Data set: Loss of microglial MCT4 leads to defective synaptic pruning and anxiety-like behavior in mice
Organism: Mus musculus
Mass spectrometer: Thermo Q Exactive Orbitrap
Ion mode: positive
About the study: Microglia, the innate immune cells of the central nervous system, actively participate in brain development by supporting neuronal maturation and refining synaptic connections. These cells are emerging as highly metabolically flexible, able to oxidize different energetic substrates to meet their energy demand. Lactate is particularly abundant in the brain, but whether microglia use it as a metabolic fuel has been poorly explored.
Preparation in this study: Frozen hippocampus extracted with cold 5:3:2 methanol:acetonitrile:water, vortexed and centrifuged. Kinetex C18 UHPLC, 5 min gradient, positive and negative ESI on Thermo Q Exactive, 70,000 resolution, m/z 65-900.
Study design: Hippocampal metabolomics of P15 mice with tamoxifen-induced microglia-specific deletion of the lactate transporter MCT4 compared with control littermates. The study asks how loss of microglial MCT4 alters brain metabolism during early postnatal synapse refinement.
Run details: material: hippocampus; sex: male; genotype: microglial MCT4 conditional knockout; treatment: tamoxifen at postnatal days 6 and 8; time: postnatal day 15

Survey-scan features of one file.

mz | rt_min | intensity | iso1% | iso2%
186.987 | 1.29 | 5.4e4 | - | -
282.905 | 1.29 | 5.0e4 | - | -
326.874 | 1.29 | 3.9e4 | - | -
143.981 | 1.29 | 3.8e4 | - | -
120.966 | 1.29 | 3.7e4 | - | -
123.965 | 1.29 | 3.6e4 | - | -
124.087 | 1.29 | 3.2e4 | - | -
153.128 | 1.29 | 2.5e4 | - | -
113.960 | 1.29 | 1.0e5 | - | -
70.514 | 1.29 | 4.0e4 | - | -
83.536 | 1.29 | 3.4e4 | - | -
303.884 | 1.29 | 3.2e4 | - | -
182.978 | 1.30 | 6.8e4 | - | -
184.990 | 1.30 | 4.1e4 | - | -
246.862 | 1.30 | 3.0e4 | - | -
428.028 | 1.30 | 2.5e4 | - | -
238.928 | 1.31 | 1.1e5 | - | -
269.921 | 1.31 | 3.8e4 | - | -
227.164 | 1.31 | 3.2e4 | - | -
140.002 | 1.31 | 4.8e4 | - | -
208.944 | 1.31 | 2.9e4 | - | -
154.942 | 1.32 | 3.2e4 | - | -
92.522 | 1.33 | 2.0e5 | - | -
142.978 | 1.33 | 3.3e4 | - | -
211.133 | 1.33 | 2.8e4 | - | -
183.985 | 1.33 | 9.1e4 | - | -
124.051 | 1.33 | 2.7e4 | - | -
131.980 | 1.34 | 3.6e4 | - | -
154.486 | 1.34 | 3.0e4 | - | -
99.512 | 1.35 | 5.4e5 | - | -
100.510 | 1.35 | 2.2e5 | - | -
283.263 | 1.35 | 1.0e5 | - | -
91.025 | 1.35 | 9.7e4 | - | -
91.505 | 1.35 | 3.5e4 | - | -
307.083 | 1.35 | 1.2e5 | - | -
248.901 | 1.35 | 1.1e5 | - | -
162.008 | 1.35 | 1.1e5 | - | -
154.984 | 1.35 | 1.0e5 | - | -
117.970 | 1.35 | 7.1e4 | - | -
318.908 | 1.35 | 4.2e4 | - | -
131.082 | 1.35 | 3.3e4 | - | -
173.078 | 1.35 | 3.2e4 | - | -
168.010 | 1.35 | 2.8e4 | - | -
139.964 | 1.36 | 3.5e5 | - | -
155.974 | 1.36 | 2.8e5 | - | -
84.960 | 1.36 | 2.8e5 | - | -
157.974 | 1.36 | 2.3e5 | - | -
162.968 | 1.36 | 1.8e5 | - | -
108.958 | 1.36 | 1.6e5 | - | -
84.056 | 1.36 | 1.6e5 | - | -
141.091 | 1.36 | 1.6e5 | - | -
140.962 | 1.36 | 1.1e5 | - | -
100.932 | 1.36 | 7.3e4 | - | -
230.890 | 1.36 | 7.1e4 | - | -
114.961 | 1.36 | 5.4e4 | - | -
172.953 | 1.36 | 5.3e4 | - | -
173.117 | 1.36 | 5.0e4 | - | -
199.169 | 1.36 | 4.6e4 | - | -
269.284 | 1.36 | 4.0e4 | - | -
72.045 | 1.36 | 3.7e4 | - | -
325.043 | 1.36 | 3.1e4 | - | -
111.055 | 1.36 | 2.8e4 | - | -
176.972 | 1.36 | 4.7e5 | - | -
148.977 | 1.36 | 4.4e5 | - | -
102.970 | 1.36 | 3.9e5 | - | -
236.907 | 1.36 | 2.9e5 | - | -
75.055 | 1.36 | 2.6e5 | - | -
182.977 | 1.36 | 9.2e4 | - | -
133.975 | 1.36 | 9.0e4 | - | -
170.958 | 1.36 | 7.2e4 | - | -
116.972 | 1.36 | 7.0e4 | - | -
147.990 | 1.36 | 4.5e4 | - | -
288.891 | 1.36 | 4.5e4 | - | -
199.076 | 1.36 | 4.5e4 | - | -
180.045 | 1.36 | 3.6e4 | - | -
151.076 | 1.36 | 3.4e4 | - | -
115.029 | 1.36 | 3.3e4 | - | -
156.995 | 1.36 | 3.3e4 | - | -
296.971 | 1.36 | 3.2e4 | - | -
151.983 | 1.36 | 2.8e4 | - | -
144.957 | 1.37 | 1.7e5 | - | -
99.044 | 1.37 | 1.5e5 | - | -
172.019 | 1.37 | 1.2e5 | - | -
118.943 | 1.37 | 9.1e4 | - | -
118.968 | 1.37 | 6.2e4 | - | -
115.979 | 1.37 | 4.9e4 | - | -
107.529 | 1.37 | 3.7e4 | - | -
87.004 | 1.37 | 3.2e5 | - | -
232.928 | 1.37 | 4.3e4 | - | -
209.154 | 1.37 | 3.2e4 | - | -
608.089 | 1.37 | 3.2e4 | - | -
81.015 | 1.38 | 6.4e4 | - | -
234.170 | 1.39 | 2.6e4 | - | -
99.055 | 1.39 | 1.1e5 | - | -
158.972 | 1.39 | 7.3e4 | - | -
107.950 | 1.40 | 4.4e4 | - | -
83.086 | 1.40 | 3.4e4 | - | -
273.955 | 1.40 | 3.2e4 | - | -
136.112 | 1.40 | 2.9e4 | - | -
116.002 | 1.40 | 4.0e5 | - | -
